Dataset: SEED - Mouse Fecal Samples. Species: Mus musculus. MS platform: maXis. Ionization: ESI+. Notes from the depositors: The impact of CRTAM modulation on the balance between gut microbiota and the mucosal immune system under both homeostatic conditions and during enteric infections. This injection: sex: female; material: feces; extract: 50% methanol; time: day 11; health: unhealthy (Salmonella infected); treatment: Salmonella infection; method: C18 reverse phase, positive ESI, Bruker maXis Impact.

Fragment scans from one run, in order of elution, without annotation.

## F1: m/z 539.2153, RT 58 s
strong (>30%): 126.0530 204.0848 227.1006 324.1164
medium (5-30%): 138.0533 199.1068 144.0637 181.0579 168.0642 171.0739 84.0420 199.0686 310.1355 328.1491 70.0626 127.0564 303.1273 189.0823 102.0536 186.0736 453.1571 228.1045

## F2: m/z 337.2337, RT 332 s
strong (>30%): 337.2327
medium (5-30%): 335.2201

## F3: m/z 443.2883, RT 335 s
strong (>30%): 443.2875
medium (5-30%): 133.0992 164.0692 93.0688 121.0989 401.2618 163.1450 177.1622 85.0291 107.0833 440.3479
weak (<5%): 171.1142 426.3012 161.1302 201.1647 424.3036 173.1308 441.3066 159.1163 135.1135

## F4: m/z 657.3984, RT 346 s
strong (>30%): 657.3981 481.3651
medium (5-30%): 482.3689
weak (<5%): 217.0300 199.0192 566.3704 483.3702 203.1802 566.8749

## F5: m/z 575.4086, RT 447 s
strong (>30%): 575.4097
medium (5-30%): 317.2011 532.2669 437.3397 535.2659 267.2098 213.1609

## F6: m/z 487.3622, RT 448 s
strong (>30%): 487.3614
medium (5-30%): 375.1709 319.1089 263.0438 376.1711 431.2344
weak (<5%): 133.0993 485.3227

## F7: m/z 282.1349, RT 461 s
strong (>30%): 222.1127 252.1250 207.0901 215.1046 229.1216
medium (5-30%): 214.0996 231.1194 223.1186 209.1035 208.0972 221.1041 243.1178 201.0909 200.0819 206.0807 194.0854 213.0962 228.0961 253.1263 216.1127 130.0627 235.1179

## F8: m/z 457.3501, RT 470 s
strong (>30%): 457.3476
medium (5-30%): 165.0901 184.8854

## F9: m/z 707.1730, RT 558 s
strong (>30%): 707.1719
medium (5-30%): 184.0728 200.9510 284.8177
weak (<5%): 346.7914 158.9637 193.0817 252.8746 528.4714

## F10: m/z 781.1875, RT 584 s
strong (>30%): 781.1891
weak (<5%): 252.8735 216.9180 184.0686 226.9540 779.5113 355.0771 243.9342 284.8126 643.0312

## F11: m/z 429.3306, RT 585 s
strong (>30%): 429.3297
medium (5-30%): 90.9750 158.9608 226.9516 165.0888 184.8851 311.2899
weak (<5%): 427.2923

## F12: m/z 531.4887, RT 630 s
strong (>30%): 531.4853
medium (5-30%): 158.9620 226.9503 90.9755
weak (<5%): 200.9510 529.4091 529.3583 529.4574

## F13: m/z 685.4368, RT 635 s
strong (>30%): 685.4362 226.9502
medium (5-30%): 216.9219 218.9161 158.9597 200.9479 243.9405 90.9745 80.9447 284.9164
weak (<5%): 253.0979 181.0847

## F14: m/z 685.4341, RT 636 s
strong (>30%): 685.4390 226.9489 216.9208
medium (5-30%): 158.9619 218.9154 683.5452 90.9752 560.4952
weak (<5%): 140.0646 200.9487

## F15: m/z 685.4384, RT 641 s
strong (>30%): 685.4360
medium (5-30%): 226.9498 216.9206 158.9626 90.9761 683.4341
weak (<5%): 200.9477 218.9140 342.8737 243.9424 410.8539 128.9539 683.3781 683.5527

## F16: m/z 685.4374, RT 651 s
strong (>30%): 685.4362
weak (<5%): 216.9208 226.9485 158.9613 218.9164 90.9760 683.4326 342.8615 123.0377 683.5076 200.9498 80.9457

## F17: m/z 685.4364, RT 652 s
strong (>30%): 685.4357
weak (<5%): 226.9489 216.9217 158.9621

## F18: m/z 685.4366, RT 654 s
strong (>30%): 685.4374

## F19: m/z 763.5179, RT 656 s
strong (>30%): 101.0687 226.9501 216.9212
medium (5-30%): 158.9620 352.8919 362.9265 218.9167 354.8935 90.9764 200.9476 420.8813 430.9125
weak (<5%): 422.8828 102.0763 243.9388 421.2327 98.0732 482.3460

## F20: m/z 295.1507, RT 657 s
strong (>30%): 90.9746
medium (5-30%): 158.9619 179.0677 237.1071 295.1491 235.0896 226.9485
weak (<5%): 293.1758

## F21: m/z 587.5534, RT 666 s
strong (>30%): 587.5494
medium (5-30%): 216.9225 90.9748 200.9491 226.9505
weak (<5%): 158.9629 585.3851 585.4487 179.0647 585.5242

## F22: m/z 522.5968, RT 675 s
strong (>30%): 522.5979
medium (5-30%): 90.9764 158.9612 216.9188
weak (<5%): 226.9497 255.0551 315.1935 124.0854 519.3589 298.3424 520.5823 323.1561 519.2993

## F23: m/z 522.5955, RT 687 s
strong (>30%): 522.5984
medium (5-30%): 237.1093 520.5893 463.2644
weak (<5%): 270.3120 193.0814 90.9740 223.1282 317.0974 226.9457 252.9673 481.2853 158.9625 317.2010 80.9472 191.0264 216.9215 520.3660

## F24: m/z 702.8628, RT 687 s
strong (>30%): 226.9494
medium (5-30%): 158.9623 362.9248 430.9109
weak (<5%): 90.9751 294.9388 227.9521 216.9220 237.1046 200.9491

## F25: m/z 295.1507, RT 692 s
strong (>30%): 90.9743 158.9621
medium (5-30%): 179.0661 226.9494 237.1070 123.0388 295.1469 235.0921 186.2238 195.0969 158.1878 238.1104 237.1404 293.1318

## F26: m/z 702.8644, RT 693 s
strong (>30%): 226.9498
medium (5-30%): 158.9617 362.9242 430.9115
weak (<5%): 90.9731 294.9387 200.9493 227.9536

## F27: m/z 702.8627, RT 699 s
strong (>30%): 226.9490
medium (5-30%): 158.9623 362.9259 90.9745 294.9379 430.9144
weak (<5%): 227.9516 200.9538

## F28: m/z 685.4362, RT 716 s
strong (>30%): 685.4364
medium (5-30%): 226.9504
weak (<5%): 683.4404 216.9242 218.9195 158.9638 343.2179 200.9503 683.6179

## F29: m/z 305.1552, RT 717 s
strong (>30%): 305.1555
medium (5-30%): 91.0523
weak (<5%): 245.1040

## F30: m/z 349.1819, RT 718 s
strong (>30%): 349.1815
medium (5-30%): 293.1356 347.1540 179.0670 213.0051 165.0434
weak (<5%): 291.1494

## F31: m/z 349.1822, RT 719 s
strong (>30%): 349.1816
medium (5-30%): 293.1334 235.0944 347.1633
weak (<5%): 216.9251

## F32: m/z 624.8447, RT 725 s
strong (>30%): 622.0284
medium (5-30%): 623.0306 540.0054 200.9510 226.9506
weak (<5%): 477.9881 216.9221 455.9862 558.0195 158.9627 475.9951 331.9546 541.0070
